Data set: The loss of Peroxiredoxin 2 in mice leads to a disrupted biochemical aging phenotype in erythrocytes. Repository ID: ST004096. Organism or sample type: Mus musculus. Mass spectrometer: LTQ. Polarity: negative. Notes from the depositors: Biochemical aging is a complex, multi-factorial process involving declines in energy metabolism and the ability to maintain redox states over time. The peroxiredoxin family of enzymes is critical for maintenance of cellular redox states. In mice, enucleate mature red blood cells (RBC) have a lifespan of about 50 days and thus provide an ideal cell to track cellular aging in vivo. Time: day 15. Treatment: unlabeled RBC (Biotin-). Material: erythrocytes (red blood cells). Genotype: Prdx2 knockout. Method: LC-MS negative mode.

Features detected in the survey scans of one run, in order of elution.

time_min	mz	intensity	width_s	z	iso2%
4.67	610.3	1.1e3	4	-	-
4.67	367.2	1.1e3	5	-	-
4.67	658.5	1.1e3	5	1	-
4.67	652.5	1.1e3	4	1	-
4.67	266.4	6.7e3	3	-	-
4.67	386.8	1.7e3	5	-	-
4.67	286.3	1.6e3	4	-	-
4.67	576.8	1.4e3	4	-	-
4.67	470.4	1.3e3	4	-	-
4.67	510.4	1.3e3	4	-	-
4.67	552.5	1.3e3	4	-	-
4.67	482.2	1.3e3	2	-	-
4.67	701.1	1.1e3	6	-	-
4.67	469.4	1.0e3	12	-	-
4.68	460.6	2.1e3	4	-	-
4.68	204.2	1.7e3	6	-	-
4.68	540.0	1.4e3	5	-	-
4.68	560.8	1.4e3	3	-	-
4.68	416.5	1.4e3	10	-	-
4.68	612.5	1.3e3	5	-	-
4.68	503.5	1.3e3	2	-	-
4.68	455.2	1.1e3	2	-	-
4.68	668.6	1.0e3	5	1	-
4.69	415.3	1.9e3	3	-	-
4.69	365.2	1.3e3	12	-	-
4.69	672.6	1.2e3	8	-	-
4.69	558.1	1.2e3	2	-	-
4.69	540.7	1.2e3	3	-	-
4.70	105.9	4.9e3	4	-	-
4.70	288.9	4.7e3	2	-	-
4.70	272.4	2.0e3	3	-	-
4.70	274.3	1.8e3	3	-	-
4.70	671.2	1.5e3	6	1	-
4.70	519.7	1.4e3	4	-	-
4.70	335.5	1.4e3	5	-	-
4.70	608.9	1.1e3	5	-	-
4.70	273.2	3.7e3	5	-	-
4.70	309.1	2.4e3	4	-	-
4.70	546.2	2.3e3	6	-	-
4.70	466.2	1.4e3	10	-	-
4.70	343.6	1.3e3	4	-	-
4.70	339.8	1.2e3	2	-	-
4.71	309.3	2.2e3	4	-	-
4.71	325.2	2.1e3	3	-	-
4.71	142.2	1.6e3	10	-	-
4.71	310.4	1.5e3	7	-	-
4.71	543.1	1.3e3	6	-	-
4.71	489.6	1.2e3	11	-	-
4.71	594.1	1.0e3	3	-	-
4.72	524.0	9.2e3	2	1	15
4.72	435.8	1.5e3	10	-	-
4.72	504.2	1.5e3	5	-	-
4.72	292.3	1.4e3	3	-	-
4.72	403.0	1.2e3	6	-	-
4.73	436.7	5.1e3	2	1	-
4.73	432.8	2.6e3	4	-	-
4.73	542.3	2.0e3	5	-	-
4.73	449.2	1.4e3	3	-	-
4.73	593.1	1.4e3	5	-	-
4.73	557.6	1.4e3	3	-	-
4.73	433.9	1.3e3	9	-	-
4.73	366.1	1.1e3	5	-	-
4.73	418.5	4.3e3	5	-	-
4.73	518.2	2.5e3	2	-	-
4.73	324.7	1.4e3	7	-	-
4.73	476.1	1.3e3	3	-	-
4.73	454.9	1.3e3	2	-	-
4.73	458.8	1.2e3	10	-	-
4.74	439.9	2.4e3	14	-	-
4.74	395.8	2.2e3	5	-	-
4.74	367.4	1.8e3	5	-	-
4.74	450.3	1.4e3	4	-	-
4.74	476.6	1.3e3	10	-	-
4.74	649.8	1.2e3	5	-	-
4.74	521.6	1.1e3	2	-	-
4.74	471.6	1.1e3	2	-	-
4.75	481.8	2.0e3	3	-	-
4.75	542.0	1.5e3	4	-	-
4.75	303.2	1.5e3	3	-	-
4.75	414.7	1.3e3	4	-	-
4.75	451.4	1.2e3	7	-	-
4.76	484.6	2.2e3	10	1	-
4.76	374.3	2.0e3	4	-	-
4.76	454.3	2.0e3	2	-	-
4.76	462.4	1.5e3	22	-	-
4.76	398.6	1.5e3	7	-	-
4.76	408.0	1.5e3	3	-	-
4.76	354.4	1.4e3	5	-	-
4.76	308.6	1.3e3	3	-	-
4.76	604.2	1.1e3	6	-	-
4.76	572.3	1.1e3	7	-	-
4.76	365.8	1.0e3	4	-	-
4.77	592.0	3.1e3	5	-	-
4.77	272.7	2.5e3	5	-	-
4.77	429.4	1.6e3	4	-	-
4.77	409.7	1.5e3	3	-	-
4.77	488.8	1.3e3	3	-	-
4.77	560.3	1.2e3	5	-	-
4.77	372.1	1.1e3	3	-	-
4.77	610.3	1.1e3	3	-	-
4.77	513.6	1.1e3	2	-	-
4.77	226.1	1.1e3	3	-	-
4.78	266.4	4.8e3	2	-	-
4.78	456.8	1.4e3	6	-	-
4.78	520.8	1.4e3	5	-	-
4.78	449.5	1.3e3	1	-	-
4.78	464.0	1.2e3	5	-	-
4.78	431.7	1.1e3	4	-	-
4.79	310.4	1.6e3	4	-	-
4.79	522.8	1.3e3	4	-	-
4.79	578.3	1.1e3	3	-	-
4.79	574.3	1.0e3	3	-	-
4.79	440.5	4.5e3	15	-	-
4.79	438.0	2.7e3	2	-	-
4.79	286.7	2.6e3	7	-	-
4.79	300.3	2.2e3	3	-	-
4.79	407.7	2.1e3	10	-	-
4.79	376.7	1.8e3	5	-	-
4.79	384.9	1.3e3	5	-	-
4.79	482.5	1.3e3	9	-	-
4.79	613.3	1.2e3	3	-	-
4.79	338.1	1.2e3	4	-	-
4.79	483.8	1.2e3	3	-	-
4.79	325.6	1.2e3	4	-	-
4.80	327.1	2.0e3	15	-	-
4.80	439.0	1.8e3	2	-	-
4.80	636.2	1.6e3	2	1	-
4.80	462.7	1.5e3	5	-	-
4.80	386.8	1.4e3	2	-	-
4.80	370.2	1.3e3	5	-	-
4.80	669.6	1.3e3	2	-	-
4.80	409.1	1.2e3	4	-	-
4.80	532.8	1.1e3	4	-	-
4.81	524.3	3.8e3	4	1	-
4.81	502.4	2.7e3	3	1	-
4.81	499.5	1.6e3	4	-	-
4.81	760.9	1.5e3	5	-	-
4.81	434.5	1.3e3	2	-	-
4.81	454.5	1.2e3	4	-	-
4.81	455.7	1.1e3	11	-	-
4.81	452.2	1.1e3	3	-	-
4.81	467.4	1.1e3	5	-	-
4.82	520.3	1.5e3	4	-	-
4.82	367.7	1.4e3	7	-	-
4.82	348.3	1.3e3	3	-	-
4.82	240.2	1.2e3	3	-	-
4.82	639.1	1.1e3	3	-	-
4.82	493.5	1.1e3	5	-	-
4.82	539.6	1.1e3	7	-	-
4.82	568.4	1.0e3	4	-	-
4.82	380.0	5.3e3	3	1	-
4.82	242.5	4.0e3	8	-	-
4.82	443.2	3.1e3	2	-	-
4.82	396.6	2.9e3	19	-	-
4.82	329.1	2.3e3	4	-	-
4.82	478.8	1.6e3	7	-	-
4.82	392.0	1.5e3	4	-	-
4.82	507.2	1.2e3	4	-	-
4.83	379.8	6.0e3	3	1	-
4.83	381.9	5.6e3	2	-	-
4.83	441.4	4.3e3	2	-	-
4.83	443.8	1.9e3	2	-	-
4.83	357.5	1.8e3	2	-	-
4.83	384.3	1.4e3	8	-	-
4.83	548.4	1.2e3	11	-	-
4.83	388.3	1.2e3	2	-	-
4.83	492.2	1.1e3	5	-	-
4.83	393.7	1.1e3	8	-	-
4.84	315.1	1.1e4	2	-	-
4.84	298.5	3.1e3	3	-	-
4.84	303.1	1.7e3	5	-	-
4.84	370.8	1.7e3	10	-	-
4.84	365.5	1.5e3	5	-	-
4.84	358.9	1.5e3	4	-	-
4.84	680.1	1.5e3	5	-	-
4.84	530.2	1.3e3	5	-	-
4.84	248.3	1.3e3	3	-	-
4.84	537.6	1.3e3	3	-	-
4.84	450.3	1.3e3	3	-	-
4.84	404.5	1.2e3	7	-	-
4.84	611.1	1.1e3	3	-	-
4.84	612.8	1.0e3	5	-	-
4.85	287.1	2.8e3	5	-	-
4.85	576.3	1.6e3	4	-	-
4.85	304.0	1.3e3	6	-	-
4.85	536.1	1.2e3	5	-	-
4.85	671.3	1.1e3	4	-	-
4.85	372.3	1.1e3	4	-	-
4.85	356.6	4.9e3	15	-	-
4.85	268.5	2.6e3	4	-	-
4.85	373.4	1.8e3	3	-	-
4.85	420.7	1.2e3	15	1	-
4.85	618.5	1.2e3	4	-	-
4.86	312.5	8.8e3	8	-	-
4.86	266.4	5.6e3	2	-	-
4.86	400.9	3.2e3	15	-	-
4.86	238.1	3.0e3	3	-	-
4.86	200.2	2.4e3	51	-	-
4.86	398.9	1.7e3	8	-	-
4.86	260.1	1.1e3	7	-	-
4.86	422.9	1.1e3	5	-	-
4.86	500.0	1.0e3	4	-	-
4.87	238.3	4.6e3	3	-	-
4.87	209.1	2.3e3	16	-	-
4.87	409.5	2.1e3	1	-	-
4.87	387.5	1.6e3	5	-	-
4.87	350.4	1.4e3	14	-	-
4.88	345.5	1.1e4	2	1	-
4.88	344.5	9.4e3	2	-	-
4.88	343.5	9.0e3	2	-	-
4.88	342.5	5.6e3	2	-	-
4.88	170.2	3.4e3	4	-	-
4.88	340.5	3.2e3	4	-	-
4.88	341.5	2.8e3	2	-	-
4.88	339.3	2.3e3	4	-	-
4.88	392.6	2.2e3	12	-	-
4.88	335.5	1.8e3	5	-	-
4.88	572.6	1.8e3	4	-	-
4.88	338.4	1.7e3	2	-	-
4.88	337.4	1.5e3	3	-	-
4.88	362.4	1.2e3	3	-	-
4.88	333.6	4.9e3	10	-	-
4.88	332.6	2.3e3	3	-	-
4.88	327.3	2.2e3	3	-	-
4.88	506.7	1.9e3	4	-	-
4.88	555.1	1.8e3	5	-	-
4.88	722.3	1.6e3	2	-	-
4.88	399.8	1.4e3	2	-	-
4.88	323.3	1.4e3	4	-	-
4.88	590.8	1.1e3	7	-	-
4.88	496.6	1.1e3	5	-	-
4.88	677.3	1.1e3	2	-	-
4.88	574.2	1.0e3	3	-	-
4.89	419.4	1.7e3	5	-	-
4.89	542.6	1.6e3	2	-	-
4.89	523.3	1.5e3	2	-	-
4.89	371.4	1.2e3	3	-	-
4.89	308.3	1.2e3	4	-	-
4.89	456.2	1.2e3	3	-	-
4.89	701.3	1.1e3	5	-	-
4.89	538.3	1.1e3	5	-	-
4.90	516.3	2.1e3	2	-	-
4.90	412.8	1.5e3	2	-	-
4.90	386.8	1.5e3	3	-	-
4.90	430.8	1.2e3	2	-	-
4.90	359.2	1.1e3	3	-	-
4.90	349.9	1.1e3	3	-	-
4.90	477.0	1.0e3	4	-	-
4.91	367.4	1.9e3	6	-	-
4.92	686.5	3.0e3	2	-	-
4.92	429.3	1.9e3	6	-	-
4.92	394.6	1.7e3	5	-	-
4.92	448.8	1.2e3	2	-	-
4.92	411.0	1.0e3	3	-	-
4.92	334.6	8.4e3	11	-	-
4.92	418.0	4.3e3	5	-	-
4.92	202.3	2.7e3	3	-	-
4.92	503.4	1.8e3	3	-	-
4.92	542.2	1.8e3	4	1	-
4.92	374.7	1.7e3	7	-	-
4.92	473.2	1.5e3	3	-	-
4.92	675.5	1.4e3	3	-	-
4.92	527.5	1.4e3	3	-	-
4.92	321.6	1.3e3	8	-	-
4.92	322.5	1.3e3	9	-	-
4.92	572.2	1.2e3	5	-	-
4.92	874.3	1.1e3	3	-	-
4.93	250.1	1.3e4	3	-	-
4.93	484.8	5.9e3	2	-	-
4.93	162.1	5.5e3	2	-	-
4.93	713.4	4.8e3	3	-	-
4.93	156.3	4.5e3	4	-	-
4.93	680.0	4.4e3	2	-	-
4.93	447.5	4.0e3	3	-	-
4.93	844.5	3.8e3	1	1	-
4.93	309.3	3.5e3	3	-	-
4.93	415.2	2.9e3	2	-	-
4.93	340.9	2.8e3	3	-	-
4.93	565.8	2.8e3	4	-	-
4.93	622.2	2.5e3	3	-	-
4.93	818.2	2.5e3	3	-	-
4.93	556.1	2.1e3	3	-	-
4.93	407.5	2.0e3	4	-	-
4.93	263.1	1.9e3	6	-	-
4.93	276.0	1.9e3	5	-	-
4.93	460.0	1.8e3	5	-	-
4.93	561.5	1.7e3	5	-	-
4.93	606.5	1.6e3	1	-	-
4.93	468.2	1.5e3	4	-	-
4.93	375.4	1.3e3	4	-	-
4.93	387.9	1.3e3	5	-	-
4.93	521.2	1.3e3	4	-	-
4.93	544.4	1.2e3	2	-	-
4.93	571.4	1.1e3	3	-	-
4.93	867.2	1.1e3	3	-	-
4.93	707.3	1.1e3	3	-	-
4.93	251.9	1.1e4	2	-	-
4.93	379.9	8.6e3	2	-	-
4.93	249.4	6.0e3	2	-	-
4.93	228.3	5.9e3	7	-	-
4.93	378.5	4.7e3	2	-	-
4.93	405.2	4.1e3	3	-	-
4.93	222.1	4.1e3	2	-	-
4.93	372.8	3.5e3	2	-	-
4.93	288.2	3.4e3	2	-	-
4.93	210.1	3.3e3	2	-	-
4.93	387.2	3.0e3	3	-	-
4.93	377.3	3.0e3	5	-	-
4.93	398.0	3.0e3	3	-	-
4.93	546.3	2.8e3	4	-	-
4.93	302.4	2.7e3	3	-	-
4.93	374.2	2.6e3	5	-	-
4.93	389.5	2.6e3	4	-	-
4.93	858.3	2.5e3	3	-	-
4.93	575.4	2.4e3	3	-	-
4.93	508.2	2.3e3	3	-	-
4.93	216.1	2.1e3	4	-	-
4.93	599.4	2.1e3	4	-	-
4.93	852.3	2.0e3	2	-	-
4.93	365.0	2.0e3	1	-	-
4.93	454.9	1.9e3	4	-	-
4.93	462.8	1.8e3	2	-	-
4.93	553.5	1.7e3	2	-	-
4.93	644.4	1.4e3	1	-	-
4.93	463.7	1.1e3	6	-	-
4.93	427.3	1.1e3	5	-	-
4.94	235.2	1.3e4	2	-	-
4.94	287.2	4.9e3	3	-	-
4.94	146.1	4.9e3	32	-	-
4.94	476.2	4.5e3	3	-	-
4.94	440.9	3.7e3	3	-	-
4.94	336.6	3.3e3	3	-	-
4.94	267.5	2.9e3	3	-	-
4.94	176.3	2.6e3	2	-	-
4.94	196.1	2.6e3	2	-	-
4.94	545.5	2.3e3	3	-	-
4.94	667.8	2.3e3	2	-	-
4.94	444.7	2.1e3	4	-	-
4.94	453.9	2.1e3	2	-	-
4.94	824.7	2.1e3	2	-	-
4.94	459.3	2.1e3	2	-	-
4.94	564.9	1.7e3	2	-	-
4.94	670.8	1.6e3	2	-	-
4.94	860.5	1.6e3	3	-	-
4.94	841.3	1.5e3	4	-	-
4.94	590.4	1.3e3	4	-	-
4.94	688.1	1.2e3	3	-	-
4.94	478.3	1.1e3	4	-	-
4.95	376.3	4.4e3	2	-	-
4.95	369.1	3.9e3	4	-	-
4.95	223.1	2.7e3	4	-	-
4.95	354.8	2.5e3	3	-	-
4.95	638.5	2.1e3	4	-	-
4.95	607.9	2.0e3	3	-	-
4.95	365.5	2.0e3	3	1	-
4.95	612.6	2.0e3	2	-	-
4.95	580.4	1.9e3	3	-	-
4.95	524.6	1.4e3	6	-	-
4.95	563.9	1.3e3	2	-	-
4.95	458.1	1.2e3	3	-	-
4.95	920.2	1.2e3	4	-	-
4.95	624.4	1.2e3	5	-	-
4.96	356.8	4.3e3	2	-	-
4.96	480.1	3.5e3	4	-	-
4.96	794.0	2.6e3	2	1	-
4.96	302.8	2.6e3	3	-	-
4.96	234.2	2.2e3	3	-	-
4.96	426.9	1.9e3	4	-	-
4.96	633.1	1.1e3	3	-	-
4.96	508.9	1.1e3	5	-	-
4.96	585.5	1.0e3	3	-	-
4.96	357.9	4.4e3	3	-	-
4.96	370.5	2.5e3	5	-	-
4.96	204.4	2.2e3	3	-	-
4.96	380.3	1.8e3	3	-	-
4.96	513.5	1.6e3	8	-	-
4.96	430.5	1.5e3	1	-	-
4.96	570.3	1.4e3	3	-	-
4.96	510.3	1.2e3	3	-	-
4.96	465.8	1.1e3	3	-	-
4.96	490.1	1.1e3	3	-	-
4.97	311.1	8.0e3	3	-	-
4.97	556.0	4.1e3	2	-	-
4.97	201.1	3.5e3	6	-	-
4.97	148.2	3.0e3	36	-	-
4.97	606.1	3.0e3	3	-	-
4.97	592.7	2.0e3	5	-	-
4.97	557.3	1.9e3	3	-	-
4.97	480.4	1.6e3	3	-	-
4.97	672.2	1.2e3	2	-	-
4.97	441.5	1.1e3	2	-	-
4.97	487.1	1.1e3	5	-	-
4.97	401.4	1.0e3	4	-	-
4.98	384.9	1.6e3	4	-	-
4.98	468.4	1.6e3	3	-	-
4.98	919.1	1.6e3	3	-	-
4.98	660.3	1.5e3	5	-	-
4.98	361.1	1.3e3	7	-	-
4.98	666.3	1.1e3	9	-	-
4.98	548.3	1.1e3	5	-	-
